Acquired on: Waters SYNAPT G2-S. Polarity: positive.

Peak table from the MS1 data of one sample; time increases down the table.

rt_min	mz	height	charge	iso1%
0.99	129.055	1.9e2	-	-
1.04	335.124	6.5e2	-	-
1.04	372.063	3.7e2	-	-
1.04	144.928	3.2e2	-	-
1.04	391.284	2.4e2	-	-
1.96	173.079	1.1e3	-	-
1.96	119.086	1.1e3	-	-
1.96	284.294	9.2e2	-	-
1.96	312.325	9.1e2	-	-
2.02	122.024	8.7e2	-	-
2.02	160.902	8.5e2	-	-
2.02	529.410	8.2e2	-	-
2.08	661.489	1.2e3	-	-
2.08	813.487	1.1e3	-	-
2.08	335.280	9.9e2	-	-
2.08	176.875	8.0e2	-	-
2.08	500.376	7.8e2	-	-
2.22	310.200	1.1e3	-	-
2.22	829.522	1.1e3	-	-
2.22	837.235	9.2e2	-	-
2.22	195.157	8.5e2	-	-
2.22	327.077	7.2e2	-	-
2.22	399.250	5.8e2	-	-
2.31	710.203	6.7e2	-	-
2.31	266.998	6.5e2	-	-
2.36	819.515	9.8e2	-	-
2.36	207.032	7.1e2	-	-
2.36	326.965	6.6e2	-	-
2.36	802.476	6.4e2	-	-
2.36	763.504	5.4e2	-	-
2.45	429.238	1.1e3	-	-
2.45	297.045	8.7e2	-	-
2.45	357.011	7.5e2	-	-
2.45	562.345	7.5e2	-	-
2.45	373.238	6.5e2	-	-
2.45	650.432	5.9e2	-	-
2.45	837.603	5.7e2	-	-
2.45	807.416	5.6e2	-	-
2.45	120.983	5.4e2	-	-
2.45	500.280	5.4e2	-	-
2.45	741.454	4.8e2	-	-
2.45	701.403	4.2e2	-	-
2.51	103.956	8.5e2	-	-
2.51	620.389	7.4e2	-	-
2.51	816.581	7.2e2	-	-
2.51	745.551	7.2e2	-	-
2.51	363.141	6.6e2	-	-
2.51	144.982	6.2e2	-	-
2.51	111.092	5.2e2	-	-
2.51	105.954	5.1e2	-	-
2.51	343.991	4.1e2	-	-
2.56	805.426	1.2e3	-	-
2.56	179.035	1.0e3	-	-
2.56	778.526	9.9e2	-	-
2.56	606.373	9.7e2	-	-
2.56	565.365	8.6e2	-	-
2.56	766.544	8.6e2	-	-
2.56	577.364	8.2e2	-	-
2.56	551.629	7.9e2	-	-
2.56	225.162	7.0e2	-	-
2.56	646.406	6.6e2	-	-
2.56	351.098	5.6e2	-	-
2.56	820.589	5.4e2	-	-
2.65	482.273	1.1e3	-	-
2.65	650.399	1.1e3	-	-
2.65	703.571	9.7e2	-	-
2.65	489.315	8.6e2	-	-
2.65	794.514	8.3e2	-	-
2.65	448.340	8.0e2	-	-
2.65	792.542	7.8e2	-	-
2.65	599.377	7.2e2	-	-
2.65	210.185	7.0e2	-	-
2.65	413.266	5.5e2	-	-
2.65	555.351	5.5e2	-	-
2.65	118.066	5.5e2	-	-
2.65	424.340	5.5e2	-	-
2.70	154.098	1.2e3	-	-
2.70	514.287	1.1e3	-	-
2.70	621.392	1.0e3	-	-
2.70	500.300	7.7e2	-	-
2.70	218.107	6.0e2	-	-
2.70	149.071	5.0e2	-	-
2.79	331.209	8.2e2	-	-
2.79	631.110	5.4e2	-	-
2.79	141.070	5.0e2	-	-
2.84	334.337	1.2e3	-	-
2.84	810.601	9.6e2	-	-
2.84	122.060	5.3e2	-	-
2.84	439.191	4.9e2	-	-
2.93	478.256	6.5e2	-	-
2.93	170.137	6.3e2	-	-
2.93	608.289	6.1e2	-	-
2.93	176.107	5.6e2	-	-
2.93	532.255	5.0e2	-	-
2.93	723.510	4.8e2	-	-
2.98	289.033	8.8e2	-	-
2.98	375.213	8.4e2	-	-
2.98	762.202	5.6e2	-	-
3.04	212.237	1.1e3	-	-
3.04	209.201	7.7e2	-	-
3.04	538.160	7.4e2	-	-
3.04	797.534	6.4e2	-	-
3.04	242.284	5.1e2	-	-
3.04	170.129	4.7e2	-	-
3.04	526.325	4.4e2	-	-
3.12	214.253	8.3e2	-	-
3.12	556.261	8.1e2	-	-
3.12	614.179	7.5e2	-	-
3.12	584.309	7.4e2	-	-
3.12	783.145	7.1e2	-	-
3.12	192.137	6.8e2	-	-
3.18	607.298	1.2e3	1	53
3.18	347.182	8.4e2	-	-
3.18	548.364	8.1e2	-	-
3.18	538.384	7.5e2	-	-
3.18	504.341	7.0e2	-	-
3.18	550.385	6.0e2	-	-
3.18	239.176	4.0e2	-	-
3.26	191.023	1.2e3	-	-
3.26	552.398	1.0e3	-	-
3.26	478.260	9.8e2	-	-
3.26	195.185	9.1e2	-	-
3.26	237.196	8.4e2	-	-
3.26	548.273	7.4e2	-	-
3.26	689.197	6.5e2	-	-
3.26	125.071	6.3e2	-	-
3.26	171.117	6.1e2	-	-
3.26	294.205	5.7e2	-	-
3.26	289.140	5.7e2	-	-
3.26	280.190	5.5e2	-	-
3.26	226.143	5.0e2	-	-
3.26	225.196	5.0e2	-	-
3.26	335.124	4.9e2	-	-
3.26	253.142	4.3e2	-	-
3.26	343.991	4.1e2	-	-
3.26	324.326	3.9e2	-	-
3.32	131.002	1.1e3	-	-
3.32	727.227	9.1e2	-	-
3.32	125.000	8.5e2	-	-
3.32	475.219	8.2e2	-	-
3.32	124.087	7.2e2	-	-
3.32	183.116	6.8e2	-	-
3.32	139.123	6.6e2	-	-
3.32	710.204	5.2e2	-	-
3.32	442.350	4.2e2	-	-
3.40	532.277	8.7e2	-	-
3.40	223.148	8.4e2	-	-
3.40	460.250	8.0e2	-	-
3.40	227.181	8.0e2	-	-
3.40	552.238	7.9e2	-	-
3.40	508.373	7.3e2	-	-
3.40	237.161	6.5e2	-	-
3.40	157.101	6.2e2	-	-
3.40	166.159	5.9e2	-	-
3.40	208.064	5.9e2	-	-
3.40	709.126	5.8e2	-	-
3.40	445.224	5.3e2	-	-
3.40	343.294	5.0e2	-	-
3.40	120.081	3.6e2	-	-
3.46	320.245	1.0e3	-	-
3.46	239.105	7.8e2	-	-
3.46	531.311	6.9e2	-	-
3.46	484.279	6.6e2	-	-
3.46	664.448	5.9e2	-	-
3.46	590.192	5.5e2	-	-
3.46	399.250	5.4e2	-	-
3.46	457.271	4.7e2	-	-
3.46	280.095	4.3e2	-	-
3.52	520.270	1.2e3	-	-
3.52	482.359	1.1e3	-	-
3.52	497.306	1.1e3	-	-
3.52	459.247	9.8e2	-	-
3.52	429.086	8.8e2	-	-
3.52	221.084	7.0e2	-	-
3.52	483.276	6.5e2	-	-
3.52	401.235	5.3e2	-	-
3.52	335.235	4.7e2	-	-
3.52	160.902	4.2e2	-	-
3.52	624.506	3.8e2	-	-
3.52	269.225	3.4e2	-	-
3.52	409.272	3.3e2	-	-
3.60	400.233	1.2e3	-	-
3.60	464.311	1.1e3	-	-
3.60	213.163	7.5e2	-	-
3.60	128.062	7.1e2	-	-
3.60	219.187	6.9e2	-	-
3.60	159.117	6.5e2	-	-
3.60	138.091	6.4e2	-	-
3.60	209.165	5.5e2	-	-
3.60	155.085	5.3e2	-	-
3.60	784.506	4.8e2	-	-
3.60	530.298	4.6e2	-	-
3.60	169.101	4.2e2	-	-
3.60	191.055	4.1e2	-	-
3.60	522.594	3.8e2	-	-
3.60	284.023	3.5e2	-	-
3.66	727.220	9.6e2	-	-
3.66	462.296	7.5e2	-	-
3.66	152.107	5.9e2	-	-
3.66	241.157	5.1e2	-	-
